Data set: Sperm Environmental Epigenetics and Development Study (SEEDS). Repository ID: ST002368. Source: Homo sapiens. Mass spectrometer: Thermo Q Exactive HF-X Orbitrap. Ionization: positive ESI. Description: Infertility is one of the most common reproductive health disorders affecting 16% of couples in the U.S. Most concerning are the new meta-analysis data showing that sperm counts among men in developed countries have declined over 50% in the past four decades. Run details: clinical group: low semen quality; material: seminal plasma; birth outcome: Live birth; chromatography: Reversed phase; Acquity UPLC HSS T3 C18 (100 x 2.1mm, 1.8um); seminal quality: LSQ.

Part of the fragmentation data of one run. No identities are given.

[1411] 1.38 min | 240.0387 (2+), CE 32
96.995 12
135.011 22
159.048 99
160.050 10
161.971 9
168.926 7
170.976 8
175.972 8
177.058 100
178.058 6
182.995 6
192.963 11
194.941 8
204.018 19
213.023 13
224.953 7
248.988 76
249.989 9
266.002 6
266.998 82
268.000 9
285.008 12

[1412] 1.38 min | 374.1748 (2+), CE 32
84.045 23
84.081 34
88.039 19
101.071 16
110.072 44
129.102 61
130.050 42
136.076 78
147.077 57
159.049 18
167.093 17
178.063 10
195.088 43
209.094 12
226.120 12
310.141 21
316.662 19
365.171 12
365.666 16
374.177 100
438.206 11
504.217 13

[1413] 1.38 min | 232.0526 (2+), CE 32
125.972 14
126.017 19
134.976 28
135.009 22
143.982 17
156.000 10
158.982 10
159.047 80
162.990 10
175.010 8
177.024 13
177.059 24
184.013 20
193.019 9
196.032 21
205.037 95
205.538 15
214.042 100
214.542 22
215.005 27
223.048 13
251.027 39

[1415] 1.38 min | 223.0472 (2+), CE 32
134.976 4
159.047 7
205.037 11
207.032 26
209.012 7
214.042 9
225.043 100
227.022 8
233.015 4
251.027 5

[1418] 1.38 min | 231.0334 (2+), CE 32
57.034 14
60.045 16
86.096 12
106.050 37
135.010 21
151.969 17
159.048 100
160.049 20
161.970 13
170.975 21
177.058 52
178.060 24
204.017 24
205.038 29
209.092 14
214.043 31
233.015 13
248.989 51
251.026 23
266.998 51
280.165 14
326.965 12

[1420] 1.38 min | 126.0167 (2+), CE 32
56.965 7
57.034 8
80.050 14
81.033 5
82.065 6
84.045 100
84.081 6
95.988 11
96.044 5
96.995 6
98.060 12
98.993 5
104.993 43
108.045 30
109.027 10
113.999 60
117.011 6
123.004 5
126.021 13
134.943 11
152.953 16
170.963 7

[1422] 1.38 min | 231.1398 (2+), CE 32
96.995 10
126.017 18
134.977 21
135.012 22
143.982 23
156.000 10
159.047 81
162.990 12
177.024 10
177.059 45
184.013 21
193.019 15
196.031 18
205.037 94
214.042 100
215.004 9
223.047 17
233.015 38
248.989 13
251.026 62
266.998 12
269.036 9

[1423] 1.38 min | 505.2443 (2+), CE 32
84.045 6
84.081 4
110.072 13
129.103 5
159.076 17
195.088 6
270.107 6
403.724 4
404.216 4
431.276 8
474.736 6
483.249 100
483.752 40
568.336 8

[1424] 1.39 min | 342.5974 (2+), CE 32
110.071 16
126.055 58
138.055 60
144.065 18
159.048 16
168.066 26
179.535 15
186.076 31
188.540 29
204.087 71
205.036 18
214.041 51
218.552 25
223.047 55
227.556 50
232.051 24
233.016 55
236.561 93
251.026 100
269.037 20
391.057 40
409.068 55

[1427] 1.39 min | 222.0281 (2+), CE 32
84.044 12
98.060 5
117.012 10
126.017 58
126.055 53
126.518 6
135.023 43
138.055 100
144.066 30
151.969 4
159.047 14
161.970 4
168.066 35
177.057 4
181.016 10
186.076 23
190.022 14
204.087 27
225.045 7
248.988 9
266.999 6

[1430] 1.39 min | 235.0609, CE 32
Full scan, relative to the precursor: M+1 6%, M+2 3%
83.920 1
141.865 1
217.050 4
235.061 100

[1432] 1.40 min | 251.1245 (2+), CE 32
70.065 4
72.081 5
158.979 29
159.047 5
176.989 30
195.005 9
212.987 5
215.005 25
233.016 100
269.037 14

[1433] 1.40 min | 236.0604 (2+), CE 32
59.012 1
59.018 1
81.070 1
126.055 1
156.959 1
159.048 1
174.973 1
177.056 1
194.980 1
212.988 1
218.053 3
219.054 1
233.015 1
236.063 100
251.028 1

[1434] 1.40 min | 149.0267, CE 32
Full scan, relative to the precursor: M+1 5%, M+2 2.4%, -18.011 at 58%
55.935 2
62.990 3
78.985 14
84.959 4
93.000 8
95.016 3
96.995 24
105.935 8
106.992 2
108.995 6
111.011 42
119.016 4
121.029 13
123.010 5
131.016 30
137.027 8
149.025 100

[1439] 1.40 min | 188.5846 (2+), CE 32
91.054 9
107.050 12
110.072 60
116.071 21
117.074 27
119.049 14
122.071 25
123.044 7
136.076 100
137.079 7
140.967 9
150.066 10
156.961 17
158.978 17
165.054 11
167.093 32
170.977 16
173.992 6
174.972 60
178.061 27
195.088 30
319.139 7

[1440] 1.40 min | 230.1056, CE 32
70.065 4
72.937 12
84.045 21
90.948 5
96.995 4
99.948 8
135.011 9
142.086 5
143.089 7
155.974 97
159.047 45
171.078 4
173.985 38
177.058 58
183.969 35
185.986 4
195.078 5
196.060 12
201.980 100
213.088 4
219.990 16
230.106 6

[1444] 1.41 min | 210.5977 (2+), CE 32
56.050 31
70.066 12
74.060 48
84.045 19
110.072 45
129.019 13
136.077 12
144.999 27
156.077 100
164.071 67
168.925 27
174.973 11
182.081 12
183.149 12
183.913 43
186.937 18
192.065 11
196.009 14
196.922 16
229.001 31
301.131 15
319.141 22

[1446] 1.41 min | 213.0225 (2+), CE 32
57.034 8
85.076 5
88.075 7
110.072 32
112.112 11
126.017 8
129.139 16
151.969 8
156.077 13
156.960 10
159.046 20
161.970 9
168.926 12
170.975 7
174.973 100
177.058 12
178.060 6
186.935 8
195.086 8
196.062 5
246.902 7
248.989 5

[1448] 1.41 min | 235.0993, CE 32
217.050 100

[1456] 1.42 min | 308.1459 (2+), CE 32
70.029 5
70.065 100
87.055 25
88.039 28
112.087 7
116.071 60
196.062 8
251.107 5
270.115 7
282.607 7
291.120 7
327.141 6
352.128 8
386.205 11
441.184 5
442.174 11
466.169 10
467.166 8
500.225 9
501.227 20
502.225 6
511.229 10

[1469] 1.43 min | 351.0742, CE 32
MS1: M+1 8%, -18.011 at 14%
110.072 7
131.016 5
135.011 9
159.047 100
177.058 62
243.068 6
261.081 6

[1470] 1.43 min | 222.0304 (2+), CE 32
84.045 11
98.060 6
117.011 7
126.017 45
126.055 51
126.518 5
135.022 43
135.522 6
138.055 100
144.066 31
166.114 21
168.066 31
181.018 8
186.076 25
190.023 9
193.131 6
204.086 25
225.042 6

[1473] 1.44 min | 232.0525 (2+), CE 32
84.960 20
126.016 25
134.977 17
135.008 22
140.002 33
143.983 25
159.048 67
167.996 57
177.058 35
183.912 14
184.014 14
186.006 90
186.112 16
193.019 13
196.031 19
204.018 30
205.037 92
205.537 19
213.922 17
214.042 100
214.545 19
251.026 63

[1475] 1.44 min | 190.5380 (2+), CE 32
84.045 9
98.097 21
100.969 6
116.964 9
130.050 17
144.102 100
144.959 26
145.106 7
159.047 29
162.969 23
177.058 10
233.015 5
251.026 9

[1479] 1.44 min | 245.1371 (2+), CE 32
72.081 100
84.045 21
84.081 25
104.107 13
116.071 11
118.085 8
129.102 76
139.087 9
204.616 12
213.126 8
213.622 54
214.123 10
222.122 18
227.110 16
236.132 12
236.623 8
240.134 35
272.126 14
337.145 9
355.161 44
372.189 11
373.177 9

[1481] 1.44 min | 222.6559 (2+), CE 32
126.055 4
138.055 8
166.114 7
207.033 28
209.012 7
222.656 4
225.043 100
227.022 8

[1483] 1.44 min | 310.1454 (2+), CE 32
70.065 15
71.069 7
72.081 15
84.045 20
84.081 30
88.040 20
110.072 35
129.102 28
130.050 35
136.076 100
147.077 50
165.055 16
167.093 12
178.061 10
182.081 15
195.086 21
244.120 11
252.632 7
293.119 8
301.634 10
310.144 63
376.164 13

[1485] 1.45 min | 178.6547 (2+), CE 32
78.985 15
79.985 11
80.982 6
84.960 12
96.995 21
97.995 15
98.096 13
98.992 8
105.935 12
112.112 25
118.943 14
129.138 10
132.958 7
135.010 12
136.012 35
137.008 17
141.936 8
144.102 29
159.946 16
160.049 100
161.012 12
161.045 37

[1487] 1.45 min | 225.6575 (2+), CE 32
56.257 8
84.080 9
85.075 12
94.065 22
112.112 38
129.139 19
130.982 15
136.075 7
148.037 17
164.082 15
165.055 9
180.075 19
182.091 9
207.032 57
208.031 10
208.097 11
209.032 47
211.005 24
228.043 100
229.007 98
230.003 17
238.108 42

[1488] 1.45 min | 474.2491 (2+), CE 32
72.081 8
83.060 11
84.045 14
84.081 32
101.072 12
110.072 18
129.102 70
222.124 10
239.150 23
240.134 24
355.168 13
390.210 9
454.234 7
464.726 10
465.244 82
465.737 100
466.232 26
474.250 36
477.242 24
576.311 15
691.336 32
692.344 7
